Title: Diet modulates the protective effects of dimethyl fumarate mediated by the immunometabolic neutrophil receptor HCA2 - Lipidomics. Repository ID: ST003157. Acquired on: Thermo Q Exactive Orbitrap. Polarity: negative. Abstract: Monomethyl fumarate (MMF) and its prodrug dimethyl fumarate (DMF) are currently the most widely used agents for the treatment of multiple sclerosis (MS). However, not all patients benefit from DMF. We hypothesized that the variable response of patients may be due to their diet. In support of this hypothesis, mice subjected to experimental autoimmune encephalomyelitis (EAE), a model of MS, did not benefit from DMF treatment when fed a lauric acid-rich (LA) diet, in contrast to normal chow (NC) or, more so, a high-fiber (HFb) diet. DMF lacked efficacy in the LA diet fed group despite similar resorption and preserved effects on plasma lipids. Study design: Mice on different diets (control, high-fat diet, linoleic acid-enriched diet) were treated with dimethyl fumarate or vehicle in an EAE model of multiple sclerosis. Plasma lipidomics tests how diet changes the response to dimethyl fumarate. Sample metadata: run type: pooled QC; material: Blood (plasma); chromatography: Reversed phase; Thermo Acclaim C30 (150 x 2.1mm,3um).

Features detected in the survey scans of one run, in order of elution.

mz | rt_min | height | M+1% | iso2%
1006.679 | 16.96 | 7.9e4 | 62 | -
1171.783 | 16.96 | 7.3e4 | 72 | 52
984.744 | 16.96 | 5.8e4 | - | -
509.496 | 16.96 | 4.0e4 | - | -
648.632 | 16.99 | 5.7e5 | 50 | -
692.622 | 16.99 | 5.2e5 | 48 | -
646.616 | 16.99 | 3.9e5 | 44 | -
684.611 | 16.99 | 2.7e5 | - | -
711.628 | 16.99 | 2.5e5 | - | -
682.593 | 16.99 | 2.1e5 | - | -
709.612 | 16.99 | 1.6e5 | 50 | -
686.606 | 16.99 | 9.7e4 | 40 | -
762.625 | 16.99 | 4.3e4 | - | -
1074.667 | 16.99 | 4.3e4 | 69 | -
812.535 | 16.99 | 4.1e4 | - | -
938.691 | 17.02 | 2.8e5 | 58 | 24
976.739 | 17.02 | 5.8e4 | 54 | -
986.801 | 17.02 | 4.1e4 | - | -
780.596 | 17.08 | 1.0e5 | 61 | 36
998.763 | 17.08 | 8.6e4 | 57 | -
1147.784 | 17.08 | 7.1e4 | 71 | -
738.667 | 17.10 | 4.4e4 | 48 | -
692.659 | 17.10 | 4.3e4 | 55 | -
1002.756 | 17.10 | 3.6e4 | 76 | -
622.618 | 17.13 | 5.3e5 | 45 | 9
658.595 | 17.13 | 2.8e5 | 41 | 28
685.614 | 17.13 | 2.4e5 | 44 | -
736.612 | 17.13 | 3.7e4 | 46 | -
786.521 | 17.13 | 3.6e4 | - | -
784.523 | 17.13 | 3.6e4 | - | -
706.640 | 17.16 | 1.3e5 | 57 | -
810.643 | 17.16 | 1.1e5 | 53 | 17
660.633 | 17.16 | 8.6e4 | 46 | -
696.611 | 17.16 | 5.8e4 | - | -
723.630 | 17.16 | 4.7e4 | 43 | -
844.648 | 17.19 | 3.9e4 | 28 | -
952.742 | 17.21 | 3.8e4 | 52 | -
982.678 | 17.27 | 6.1e4 | 66 | 25
1050.666 | 17.27 | 5.0e4 | 48 | -
863.716 | 17.27 | 3.9e4 | - | -
914.690 | 17.29 | 3.2e5 | 56 | 19
828.546 | 17.29 | 9.3e4 | 50 | 105
1052.732 | 17.29 | 6.7e4 | 71 | -
555.480 | 17.29 | 6.2e4 | 35 | -
498.786 | 17.29 | 5.7e4 | - | -
756.593 | 17.29 | 5.3e4 | 51 | -
512.801 | 17.29 | 4.5e4 | - | -
598.856 | 17.29 | 4.1e4 | - | -
794.556 | 17.29 | 3.8e4 | - | -
1188.705 | 17.29 | 3.6e4 | 54 | -
1118.654 | 17.29 | 3.4e4 | 98 | -
729.639 | 17.32 | 5.1e5 | 44 | 14
984.746 | 17.32 | 3.4e5 | 63 | 25
677.554 | 17.32 | 2.0e5 | 44 | 14
780.636 | 17.32 | 1.3e5 | 52 | -
858.711 | 17.32 | 8.1e4 | - | -
826.627 | 17.32 | 5.1e4 | 66 | -
1120.720 | 17.32 | 4.5e4 | 63 | -
726.664 | 17.32 | 4.4e4 | - | -
756.675 | 17.32 | 4.0e4 | - | -
961.830 | 17.32 | 3.7e4 | - | -
960.831 | 17.32 | 3.4e4 | - | -
794.597 | 17.34 | 8.8e4 | 67 | -
762.529 | 17.34 | 6.6e4 | 72 | -
724.650 | 17.34 | 4.4e4 | 42 | -
796.522 | 17.37 | 1.1e5 | 53 | 103
779.540 | 17.37 | 1.0e5 | 50 | -
748.610 | 17.37 | 1.0e5 | 48 | -
769.511 | 17.37 | 9.5e4 | - | -
857.681 | 17.37 | 7.2e4 | - | -
762.561 | 17.37 | 5.0e4 | 55 | 71
771.510 | 17.37 | 3.8e4 | - | -
1165.771 | 17.37 | 3.8e4 | 78 | -
1078.747 | 17.37 | 3.5e4 | 82 | -
1010.763 | 17.40 | 1.6e5 | 70 | -
928.800 | 17.40 | 3.6e4 | 76 | -
664.629 | 17.43 | 5.0e4 | 42 | -
873.712 | 17.45 | 6.4e5 | 58 | 16
813.689 | 17.45 | 6.2e4 | 56 | -
1010.692 | 17.45 | 5.2e4 | 35 | -
941.700 | 17.48 | 1.6e5 | 59 | 19
870.710 | 17.51 | 3.1e5 | 50 | 15
824.704 | 17.51 | 1.1e5 | 48 | -
784.627 | 17.51 | 9.6e4 | 45 | -
1191.788 | 17.57 | 5.3e4 | 74 | 31
960.750 | 17.59 | 5.1e5 | 57 | 19
1028.737 | 17.59 | 1.0e5 | 65 | 22
378.155 | 17.59 | 6.3e4 | 31 | -
812.659 | 17.59 | 6.3e4 | - | -
1096.722 | 17.59 | 5.1e4 | 81 | -
1164.709 | 17.59 | 4.7e4 | 57 | -
1232.695 | 17.59 | 3.7e4 | - | -
986.762 | 17.63 | 2.6e5 | 73 | -
1123.788 | 17.63 | 9.5e4 | 81 | 34
678.645 | 17.63 | 7.6e4 | 53 | -
1060.776 | 17.63 | 3.6e4 | 55 | -
1048.767 | 17.66 | 5.8e4 | 61 | -
1054.750 | 17.66 | 5.1e4 | 77 | -
900.712 | 17.66 | 4.3e4 | 70 | -
834.646 | 17.70 | 5.3e4 | 56 | -
